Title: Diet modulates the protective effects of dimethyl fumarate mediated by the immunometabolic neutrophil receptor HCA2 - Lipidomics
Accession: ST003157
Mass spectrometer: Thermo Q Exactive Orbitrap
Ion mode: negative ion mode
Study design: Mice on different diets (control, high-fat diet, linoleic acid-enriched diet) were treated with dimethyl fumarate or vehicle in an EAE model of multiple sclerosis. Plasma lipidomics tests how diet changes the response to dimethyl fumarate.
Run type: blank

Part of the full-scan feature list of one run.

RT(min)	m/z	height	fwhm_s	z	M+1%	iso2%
30.90	944.661	2.1e4	10	-	-	-
30.90	836.887	1.7e4	18	-	-	-
30.90	1098.865	1.7e4	10	-	-	-
30.90	757.508	1.5e4	12	-	-	-
30.92	628.890	2.1e4	65	-	-	-
30.92	954.807	1.8e4	14	-	-	-
30.95	783.836	2.6e4	30	-	-	-
30.95	672.861	2.6e4	46	-	-	-
30.95	439.102	2.4e4	51	-	-	-
30.95	379.156	1.9e4	16	-	-	-
30.95	834.909	1.6e4	26	-	-	-
30.95	923.824	1.5e4	11	-	-	-
30.97	889.602	2.4e4	41	-	-	-
30.97	704.897	1.9e4	8	-	-	-
30.97	764.864	1.8e4	14	-	-	-
30.97	838.080	1.7e4	8	-	-	-
31.00	674.726	2.3e4	35	-	-	-
31.00	731.835	1.8e4	10	-	-	-
31.00	838.850	1.7e4	14	-	-	-
31.00	671.881	1.5e4	8	-	-	-
31.02	966.739	1.9e4	34	-	-	-
31.02	600.854	1.8e4	12	-	-	-
31.02	682.857	1.7e4	31	-	-	-
31.04	715.849	2.1e4	13	-	-	-
31.04	845.588	2.0e4	27	-	-	-
31.04	876.867	1.6e4	16	-	-	-
31.06	1274.755	1.8e4	13	-	-	-
31.06	528.816	1.8e4	10	-	-	-
31.08	851.824	2.5e4	21	-	-	-
31.10	1128.897	2.4e4	20	-	-	-
31.10	716.462	2.4e4	75	-	-	-
31.10	944.661	2.1e4	15	-	-	-
31.10	1608.703	2.0e4	20	-	-	-
31.10	672.907	1.9e4	12	2	121	-
31.10	724.841	1.9e4	18	-	-	-
31.10	566.130	1.8e4	14	-	-	-
31.13	1038.816	2.5e4	26	-	-	-
31.13	997.321	2.3e4	27	-	-	-
31.13	986.878	1.9e4	13	-	-	-
31.13	707.823	1.9e4	9	-	-	-
31.13	439.889	1.5e4	24	-	-	-
31.15	1270.770	2.8e4	22	-	-	-
31.15	1231.791	2.7e4	18	-	-	-
31.15	1105.813	2.6e4	15	-	-	-
31.15	750.845	2.5e4	64	-	-	-
31.15	860.567	2.5e4	43	-	-	-
31.15	957.817	2.4e4	17	-	-	-
31.15	673.745	2.3e4	28	-	-	-
31.15	936.344	2.2e4	7	-	-	-
31.15	719.484	2.1e4	8	-	-	-
31.15	656.716	1.9e4	16	-	-	-
31.15	1038.326	1.6e4	12	-	-	-
31.15	720.826	1.6e4	15	-	-	-
31.17	1476.720	2.6e4	18	-	-	-
31.17	1134.794	2.6e4	29	-	-	-
31.17	1112.821	2.6e4	11	-	-	-
31.17	755.748	2.4e4	42	-	-	-
31.17	663.848	2.2e4	29	-	-	-
31.17	393.172	2.1e4	103	-	-	-
31.17	900.839	2.0e4	15	-	-	-
31.17	937.838	1.9e4	19	-	-	-
31.17	452.151	1.8e4	10	-	-	-
31.17	572.852	1.6e4	29	-	-	-
31.17	763.491	1.6e4	8	-	-	-
31.20	1394.721	2.5e4	18	-	-	-
31.20	799.823	2.3e4	36	-	-	-
31.20	696.878	2.3e4	30	-	-	-
31.20	1150.798	2.2e4	27	-	-	-
31.20	1405.744	2.1e4	22	-	-	-
31.20	1055.784	2.1e4	6	-	-	-
31.20	886.821	1.8e4	15	-	-	-
31.20	430.066	1.5e4	15	-	-	-
31.22	772.803	2.7e4	94	-	-	-
31.22	970.827	2.7e4	52	-	-	-
31.22	787.846	2.5e4	50	-	-	-
31.22	673.449	2.2e4	30	-	-	-
31.22	828.850	2.1e4	44	-	-	-
31.22	1098.867	2.1e4	17	-	-	-
31.22	744.493	2.0e4	50	-	-	-
31.22	848.865	2.0e4	17	-	-	-
31.22	729.476	1.8e4	10	-	-	-
31.22	353.201	1.7e4	19	-	-	-
31.22	1362.176	1.6e4	17	-	-	-
31.22	1207.795	1.5e4	11	-	-	-
31.24	636.828	2.5e4	27	-	-	-
31.24	1210.991	2.5e4	94	-	-	-
31.24	1127.900	2.3e4	49	-	-	-
31.24	970.339	2.2e4	28	-	-	-
31.24	1194.996	2.0e4	17	-	-	-
31.24	595.860	1.9e4	27	-	-	-
31.24	838.081	1.6e4	13	-	-	-
31.24	906.069	1.6e4	23	-	-	-
31.24	723.434	1.6e4	21	-	-	-
31.27	1001.813	2.1e4	25	-	-	-
31.27	785.574	1.8e4	23	-	-	-
31.29	1051.777	2.5e4	41	-	-	-
31.29	1124.765	2.5e4	18	-	-	-
31.29	992.777	2.3e4	14	-	-	-
31.29	861.826	2.2e4	12	-	-	-
31.29	971.832	2.2e4	10	-	-	-
